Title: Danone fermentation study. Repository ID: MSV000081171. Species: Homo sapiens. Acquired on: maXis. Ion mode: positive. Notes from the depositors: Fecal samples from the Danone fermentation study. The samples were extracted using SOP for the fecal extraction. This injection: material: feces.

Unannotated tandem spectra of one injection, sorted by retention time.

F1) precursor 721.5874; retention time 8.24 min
strong (>30%): 721.5852 186.1245 563.3779 117.0911
medium (5-30%): 81.0303 621.4023 215.1459 447.2895 115.0762 719.5222 622.4219 273.1870 360.2221 599.4246 679.4661 99.0787 331.2225 216.1505 564.3846 157.1283 118.0963 291.2171

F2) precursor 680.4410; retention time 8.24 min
strong (>30%): 365.1383 680.4378 337.1068 677.4128 677.9453
medium (5-30%): 366.1405 538.5174 678.4279 575.3835 631.4099 226.9527 366.0910 353.2195 363.2555 231.0575 149.1288 389.1855 157.0834 447.2916 674.4728 377.2391 185.1156

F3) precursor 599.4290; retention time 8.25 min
strong (>30%): 599.4280
medium (5-30%): 597.4165 226.9511 333.2051 99.0698 221.1417 347.1831 487.2758 596.8983 243.9379 289.1574 442.4254 117.0935 264.1725 489.9473 258.9105 407.7498 398.3831 158.9652 346.7950 595.3864 298.7423

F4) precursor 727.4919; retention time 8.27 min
strong (>30%): 727.4900
medium (5-30%): 724.4613 725.4778 599.4329 117.0932 725.0027 273.1860 244.1674
weak (<5%): 563.3668 447.2919 115.0742 600.4316 233.1733 81.0309 99.0820 215.1499 302.2098 186.1136 214.1362 175.1365 717.5092 724.3944

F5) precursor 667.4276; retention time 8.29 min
strong (>30%): 599.4263 87.0443
medium (5-30%): 600.4368 200.1227 621.4051 365.1328 622.4213 90.9633 601.4329 369.2395 226.9501 101.0592 171.1039 651.8787 195.0999 233.1842 158.9618 241.1020 287.1833 665.4725 261.1225 605.9088

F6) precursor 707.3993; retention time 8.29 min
strong (>30%): 707.4033 365.1386 669.9396
medium (5-30%): 99.0828 705.4412 651.3414 599.4389 652.3290 204.1563 705.5314 661.4538 669.4255 274.8634 600.4305 227.1986 334.8876 704.4634 390.0981 337.1204 704.6521 87.0407 455.2995

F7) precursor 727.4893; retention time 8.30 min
strong (>30%): 727.4904
medium (5-30%): 337.1046 724.9727 725.0202 117.0904 724.4744
weak (<5%): 338.1076 725.5158 599.4282 723.4750 226.9481 302.7113 320.8689 184.8908 185.1148 717.4963 671.3618 725.1745 128.9484 447.2933 718.0046 725.2017

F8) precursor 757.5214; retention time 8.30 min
strong (>30%): 757.5208
medium (5-30%): 365.1343 226.9503 728.4963 445.2373 90.9767 755.0463 755.4647
weak (<5%): 252.8777 729.0004 755.5369 175.1313 728.0034 227.1284 724.4912 727.9124 727.4980 152.0738 308.6793 135.0787 206.1387 346.8035

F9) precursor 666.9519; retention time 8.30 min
strong (>30%): 599.4316 666.9450 600.4391 87.0441
medium (5-30%): 663.4620 90.9753 325.2026 646.4269 664.4693 665.4442 184.8886 226.9519 283.1501 617.4062 200.1148 646.7966 617.9151 633.3666 622.4167 365.1325 415.2304 294.9498

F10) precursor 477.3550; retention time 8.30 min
strong (>30%): 477.3544
medium (5-30%): 475.3288 226.9563
weak (<5%): 331.1322 234.0818 344.7747 474.3517 173.0779 265.1574 420.3009 337.1050 273.3018 460.2625 475.2693 137.1366 433.3126 437.2873 216.9212 314.8230 358.9047 431.7709 392.8997

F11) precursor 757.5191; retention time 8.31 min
strong (>30%): 757.5214
medium (5-30%): 365.1330 755.0402
weak (<5%): 366.1403 755.5767 755.5505 117.0932 389.2448 727.4989 730.5439 650.9791 304.1768 181.1298 337.1024 641.8441 719.4979 754.4936 755.4415 79.9696 364.8878 564.3955 177.1175

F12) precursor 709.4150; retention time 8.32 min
strong (>30%): 709.4178 707.3987 337.1054
medium (5-30%): 707.4695 365.1367 706.4694 366.1467 705.9376 653.3549
weak (<5%): 706.1381 214.1327 184.8847 706.7571 706.9653 313.2011 371.7668 201.1230 315.2507 128.9516 226.9523 331.7147 661.9467

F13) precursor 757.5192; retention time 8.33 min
strong (>30%): 757.5198
medium (5-30%): 755.0443
weak (<5%): 755.5453 117.0918 365.1387 755.0001 226.9481 389.2529 175.1346 366.1323 186.1281 728.5036 302.2090 447.2903 215.1456 244.1736 81.0315 233.1682 216.9238 563.3799 603.4061 679.4434

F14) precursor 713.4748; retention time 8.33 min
strong (>30%): 713.4780
medium (5-30%): 710.4143 711.5004 711.0021
weak (<5%): 690.4622 709.4078 711.4208 427.2689 101.0939 216.9197 445.2744 654.3506 284.8247 710.4965 710.5352 495.2955 188.1369 388.2332 559.3649 710.3409 298.9148 681.4421

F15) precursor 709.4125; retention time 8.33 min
strong (>30%): 709.4122 707.4002
medium (5-30%): 365.1353 707.4740 706.4596 184.8881 366.1351 706.9843 87.0438 337.1020 690.9830
weak (<5%): 706.3345 419.3087 587.3894 690.4692 258.1667 476.3298 496.2996 261.1908 417.2608 603.4606 680.4683

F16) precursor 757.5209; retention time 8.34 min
strong (>30%): 757.5218
medium (5-30%): 755.0418
weak (<5%): 755.5408 365.1371 117.0896 737.5154 273.1864 754.4931 360.2471 291.2113 302.2005 724.9752 226.9543 755.4670 563.3851 371.2430 746.5300 331.2391 366.1287 661.4449 747.0237 680.4755

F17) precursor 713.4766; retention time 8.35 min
strong (>30%): 713.4758
medium (5-30%): 711.0063 710.4205 711.4962 117.0907
weak (<5%): 680.9536 690.9930 287.1841 215.1542 359.2170 690.4632 711.3890 710.4876 244.1649 710.8282 289.2073 402.0000 437.1485 145.0475 358.2295 175.1294 232.9036

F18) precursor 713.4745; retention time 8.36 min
strong (>30%): 713.4771
medium (5-30%): 710.9975 711.5110
weak (<5%): 661.4470 690.9677 226.9474 690.4864 561.3694 710.4250 117.0902 206.1397 711.4685 632.3807 184.8888 99.0792 695.3923 711.4120 101.0842 408.1888 621.4423 386.8166 710.6791

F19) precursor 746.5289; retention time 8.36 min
strong (>30%): 117.0900 186.1240 215.1470 244.1681 175.1347 331.2089
medium (5-30%): 744.1560 744.8504 744.5096 505.3403 273.1816 713.4561 506.3326 302.2063 563.3749 226.9516 81.0326 233.1707 713.9728 447.2900 101.0958 99.0795

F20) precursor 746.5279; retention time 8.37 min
strong (>30%): 117.0897 186.1240 215.1461 115.0746 244.1613 175.1320 233.1711 447.2946 389.2550 679.4567
medium (5-30%): 744.8362 157.1181 200.9520 101.0962 713.9733 621.4263 505.3378 744.1546 713.4756 273.1878 619.4047 563.3925

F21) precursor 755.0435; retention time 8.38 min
strong (>30%): 755.0386 117.0922 505.3319 563.3747 273.1899 621.4146 506.3333 389.2481 679.4707 447.2916 360.2650 215.1465 233.1793
medium (5-30%): 331.2072 226.9484 115.0765 753.5057 365.1399 677.4364 746.5201 387.2416 198.1241

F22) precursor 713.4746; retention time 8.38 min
strong (>30%): 713.4765
medium (5-30%): 711.4960
weak (<5%): 287.1818 690.4646 690.9884 200.1235 710.4659 519.2829 661.4552 711.5571 184.8883 709.9619 226.9510 638.9113 136.0785 680.4671 182.0818 229.1489 175.1289 641.9240 353.9097 157.1256

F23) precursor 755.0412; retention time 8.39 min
strong (>30%): 755.0414 117.0925 563.3868 273.1862 621.4135 233.1734 622.4165 447.2875
medium (5-30%): 215.1461 81.0284 389.2516 505.3383 503.3242 679.4634 271.1574 302.2133 371.2392 244.1599 226.9546 563.3416 99.0809 341.2385

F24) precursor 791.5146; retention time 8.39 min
strong (>30%): 757.5224 758.0154 758.5256
medium (5-30%): 789.4872 226.9551 759.0269 787.5437 757.9553 789.5275 320.8656 757.4538 789.5836 757.0015 791.5200 756.5224 158.9650 789.0116 365.1411 252.8783 788.5430 276.8764
weak (<5%): 198.1274

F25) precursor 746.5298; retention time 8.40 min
strong (>30%): 186.1248 117.0918 244.1652 215.1462 302.2065 273.1848 175.1334 81.0307 447.2946 679.4595 233.1725 101.0940 505.3433
medium (5-30%): 563.3786 99.0799 389.2515 737.5065 746.5208 445.2756 331.2229 115.0747 621.4121

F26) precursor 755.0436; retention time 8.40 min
strong (>30%): 755.0397 563.3759 679.4611 117.0906 737.5085 505.3369 389.2502 186.1210 746.5300 215.1444 447.2992 213.1086 564.3927 313.1979 273.1808 175.1281 753.4914
medium (5-30%): 747.0236 677.4232 331.2286 302.2120 603.4170

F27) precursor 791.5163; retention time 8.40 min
strong (>30%): 757.5206 758.0294
medium (5-30%): 758.5161 759.0335 788.5363 789.5844 226.9506 757.0154 756.5153 789.4922 757.4249 252.8781
weak (<5%): 448.8063 791.5251 747.4849 760.0193 158.9600 184.8831 124.0865 445.2485 207.1360 320.8548

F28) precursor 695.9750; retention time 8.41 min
strong (>30%): 87.0422 693.4752 216.9216 184.8865 337.1151 226.9583 200.1281 226.9308 203.1296 158.9659 226.1512 689.2391 675.4458 692.5137 183.1329 233.1649 283.1503 101.0612 659.4091 336.0846 692.4706 81.0312

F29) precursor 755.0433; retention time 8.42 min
strong (>30%): 755.0463
medium (5-30%): 447.2965 302.2060 679.4622 175.1325 313.1984 389.2531 746.5167 101.0962 505.3330 503.3176 621.4227 185.1155 244.1700 737.5001 563.3754 302.7063 233.1736 117.0900 273.1841 680.4581 157.1224

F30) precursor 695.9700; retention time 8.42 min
strong (>30%): 695.9794 87.0442 675.4481
medium (5-30%): 693.4617 229.1417 693.5267 226.9537 420.8965 216.9290 692.4975 571.0521 691.6709 228.9501 242.8514 622.4039 258.1760 677.4891 422.8926 140.0823 621.8149 461.3091 168.0725

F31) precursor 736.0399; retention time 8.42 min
strong (>30%): 733.5394 698.4495 698.9576 175.1335 699.4667 117.0897 226.9516 166.1280 157.1199 99.0815 115.0763 233.1748 734.4771 337.1160 571.4742
medium (5-30%): 213.1102 421.2356 320.2455 599.4298 158.0807 520.3571 722.2338

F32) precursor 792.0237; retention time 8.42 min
strong (>30%): 757.5238 758.0186
medium (5-30%): 759.0184 756.5042 758.5135 789.4830 788.5554 226.9552 745.1672 337.1015 757.0071 252.8770
weak (<5%): 320.8538 504.3279 331.2074 117.0917 776.7888 759.1923 338.1054 477.3545 420.8904 747.9519

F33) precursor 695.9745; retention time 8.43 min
strong (>30%): 87.0450 695.9802 675.4438 158.9624 692.4605
medium (5-30%): 343.2108 200.1224 203.1258 646.4156 693.4828 488.8635 226.9470 421.7812 677.4336 693.4354 243.1205 319.2162 676.4594 241.0962 338.2228 365.1343 316.7022

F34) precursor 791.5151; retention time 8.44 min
strong (>30%): 757.5182 758.0203 758.5259
medium (5-30%): 337.1013 757.0131 756.5206 184.8895 787.5446 789.4808 226.9535 756.4930 787.5066 252.8692 747.4567 216.9217 759.0055 712.9850 768.5423 108.0850 362.9271 648.6959 788.9345

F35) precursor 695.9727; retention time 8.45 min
strong (>30%): 695.9710
medium (5-30%): 226.9512 675.4600 87.0456 675.9547 200.1230 694.4460 258.1667 692.4719 352.8988 371.2367 693.4840 252.8840 229.1461 693.4343 359.2050 420.8755 531.3174 567.8611 693.9891 418.2468 218.9147

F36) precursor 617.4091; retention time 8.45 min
strong (>30%): 617.4009
medium (5-30%): 615.4297 615.5914 226.9466 216.9277 615.5649 284.8300 198.1096 117.0949 337.0643 594.9171 614.4001 546.7688 99.0825 595.4100 159.0298 338.1114 164.0247 288.1635 612.7185 412.3617
weak (<5%): 400.2412

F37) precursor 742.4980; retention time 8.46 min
strong (>30%): 742.4937
medium (5-30%): 81.0300 215.1451 337.1071 101.0978 186.1214 302.2101 737.5054 719.5056 720.0002 184.8879 175.1308 273.1862 740.5130 87.0421 214.1391 729.5839 117.0908 371.2395 563.3748 200.9518 445.2757

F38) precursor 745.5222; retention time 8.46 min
strong (>30%): 742.9940 742.4950 743.5048
medium (5-30%): 745.5194 117.0923 215.1456 244.1652 743.9989 447.2980 186.1245 621.4190 115.0743 99.0829 418.2897 742.9418 720.5372 302.2175 214.1379 331.2160 360.2519 336.9292 337.1017

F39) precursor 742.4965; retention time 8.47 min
strong (>30%): 742.4994
medium (5-30%): 115.0743 740.0133 740.5238 215.1459 336.9233 214.1389
weak (<5%): 387.2254 447.2919 389.2542 563.3826 226.9506 186.1225 690.4681 185.1194 739.5143 739.5586 331.2236 200.9483 101.0957 677.4622 156.0977

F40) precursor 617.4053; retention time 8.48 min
strong (>30%): 617.4131
medium (5-30%): 615.4264 235.1618
weak (<5%): 614.9230 614.4160 615.5715 226.9497 337.1110 410.2194 349.2735 594.4038 615.3448 207.1439 547.3253 583.3969 87.0418 594.8983 613.9012 203.1284 261.1196 289.2189 428.1052

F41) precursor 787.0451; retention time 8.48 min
strong (>30%): 787.0449
medium (5-30%): 785.5137 757.5173 337.1026 756.5167 784.5880
weak (<5%): 175.1372 226.9574 785.4266 561.5037 365.1410 784.0638 430.9128 785.0714 758.0220 310.9226 783.8732 215.1426 216.9191 213.1095 184.8912 748.5201

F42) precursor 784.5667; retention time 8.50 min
strong (>30%): 784.5700 226.9497 781.4999 184.8864 782.5758 781.5993 337.0981 216.9269 765.0338 716.7510 233.1714 320.8723 621.4219 773.0276 252.8735 554.7421 273.1820 771.5579
medium (5-30%): 362.3419 780.5320 430.9444 647.4845

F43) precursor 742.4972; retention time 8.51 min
strong (>30%): 742.4982
medium (5-30%): 740.0161 740.5123
weak (<5%): 87.0430 117.0904 719.5156 719.9966 739.5674 505.3315 679.4513 719.4704 197.1151 313.1938 690.4622 226.9510 362.9271 299.1948 404.9159 415.1579 720.5015 663.3937 739.5109

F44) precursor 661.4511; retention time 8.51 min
strong (>30%): 661.4535
medium (5-30%): 659.5148 184.8871 658.9670 157.1215 87.0452 206.1386 388.8553
weak (<5%): 226.9521 659.4603 246.1467 659.4088 234.0818 293.2048 320.8710 233.1678 191.1815 640.4415 136.0625 317.1722 636.4779 182.8928

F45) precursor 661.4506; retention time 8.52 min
strong (>30%): 661.4518
medium (5-30%): 184.8889 658.9826 659.4778 320.8627
weak (<5%): 157.1242 233.1732 591.4971 659.4188 391.2546 527.7771 365.1421 439.2075 295.2309 579.2224 346.8022 552.6609 448.7169 619.0088 87.0436 429.2967 81.0283

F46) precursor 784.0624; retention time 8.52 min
strong (>30%): 784.0661 117.0924
medium (5-30%): 260.2368 780.5189 244.1655 447.3000 226.9538 175.1322 588.5334 687.2465 781.5219 780.4380 679.4658 781.0208 750.5941 781.5967 768.5925 322.8780 158.9642 166.1031 186.1234 779.9765

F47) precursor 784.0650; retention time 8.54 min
strong (>30%): 784.0635
medium (5-30%): 679.4639 175.1323 215.1438 447.2929 260.2412 117.0914 621.4240 775.5438 776.0518 750.5858 780.5190 302.2138 313.2002 780.4497 226.9539 563.3887 233.1792 782.5612 389.2503 505.2757 505.3226

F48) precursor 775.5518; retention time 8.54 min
strong (>30%): 117.0891 244.1668 175.1301 302.2079 186.1243 226.9499 742.4980 115.0753 273.1862
medium (5-30%): 505.3449 215.1424 81.0306 621.4233 233.1740 331.2167 563.3815 389.2522 371.2371 679.4518 447.2956 158.9622 771.5539

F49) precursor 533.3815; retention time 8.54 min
strong (>30%): 533.3832 531.3907 226.9518
medium (5-30%): 531.3579 271.1551 158.9626 81.0317 305.8411 320.8662 381.2403 531.4760 247.8274 191.0355 275.1335 531.6247 149.0585 339.1930
weak (<5%): 90.9766 355.0964 126.0326 127.1485 217.9302

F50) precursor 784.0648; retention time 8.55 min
strong (>30%): 784.0637
medium (5-30%): 117.0913 775.5446 175.1343 360.2484 389.2532 737.5001 447.3069 505.3342 780.5219 588.5444 621.4142 273.1853 226.9482 563.3766 260.2383 331.2107 781.5749 184.8906 215.1433 448.2914 302.2077

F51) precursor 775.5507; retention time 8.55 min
strong (>30%): 117.0894 186.1243 244.1680 215.1450 273.1866 233.1735 563.3705 742.4974 447.2913 175.1351 505.3347 115.0766 389.2626
medium (5-30%): 621.4235 738.4988 737.5035 448.2945 81.0319 226.9486 679.4651 302.2071 101.0981

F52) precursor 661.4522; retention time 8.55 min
strong (>30%): 661.4507
medium (5-30%): 184.8890
weak (<5%): 658.4740 158.9622 90.9791 485.3211 393.8884 614.3227 522.8224 192.0645 197.1166 658.4246 177.1140 252.8801 255.1534 403.2503 445.3251 585.4010 140.0703 320.8663 552.3264 206.1366

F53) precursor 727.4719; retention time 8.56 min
strong (>30%): 727.4755
medium (5-30%): 724.9922 725.4952 87.0451
weak (<5%): 203.1299 704.4672 705.4788 704.9880 117.0914 675.4557 226.9501 704.4280 723.4847 725.5488 145.0846 320.8672 592.8129 524.8300 685.4510 676.9534 252.8799 337.1061

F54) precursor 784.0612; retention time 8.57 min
strong (>30%): 784.0608 117.0917
medium (5-30%): 505.3391 621.4161 447.2936 175.1327 273.1845 389.2538 679.4585 775.5513 337.1036 776.5574 99.0790 737.5011 215.1422 561.3697 302.2077 186.1229 622.4214 563.3699 244.1669 448.2989

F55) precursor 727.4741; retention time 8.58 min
strong (>30%): 727.4742
medium (5-30%): 725.4994 724.9976
weak (<5%): 704.4675 87.0445 704.9719 200.1199 226.9543 313.1859 473.2675 388.8580 725.4102 420.8859 675.4553 686.4427 705.4818 725.7230 203.1237 724.5801 229.1369 341.1923 258.1595

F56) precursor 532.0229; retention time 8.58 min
strong (>30%): 532.0250
medium (5-30%): 226.9511 158.9626
weak (<5%): 186.1207 305.8778 157.1022 530.3661 235.1866 329.9175 467.2147 213.0075 248.1625 529.3073 90.9755 505.3257 326.1928 528.6635 529.4178 336.9430 345.2368 446.2696 264.9336

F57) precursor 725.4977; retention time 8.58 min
strong (>30%): 725.4925 87.0436 704.9628 704.4670 203.1257
medium (5-30%): 705.4713 184.8871 675.9485 145.0804 81.0328 675.4495 117.0919 229.1400 337.1055 705.9727 722.5183 723.5340 200.1226 257.1352 415.2320 226.9523 721.9823

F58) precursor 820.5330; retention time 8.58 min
strong (>30%): 786.5437 787.0457 787.5441
medium (5-30%): 788.0443 785.5406 786.0345
weak (<5%): 788.5519 820.5327 786.6361 175.9500 346.7900 817.5602 749.8413 788.9760 789.0308 365.1246 505.1311 628.8674 215.1221 310.9352 785.4939 206.1370

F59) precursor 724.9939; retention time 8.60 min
strong (>30%): 724.9926 704.9707 87.0438
medium (5-30%): 704.4809 226.9504 705.4420 337.1068 722.4852 686.4500 184.8867 241.1033 675.9551 681.4709 200.1133 351.2607 676.9512 721.5157 299.1519 365.1393 723.0338 721.4678 258.1664

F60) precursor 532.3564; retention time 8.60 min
strong (>30%): 532.3604 226.9506
medium (5-30%): 530.3617 186.1251 184.8877 488.3075 513.5281 267.1771 215.1351 426.1265 258.8575
weak (<5%): 159.1291 225.1085 429.2967 467.3088 530.8226 520.8695 330.9973 487.3072 160.9690 263.1293 361.2977
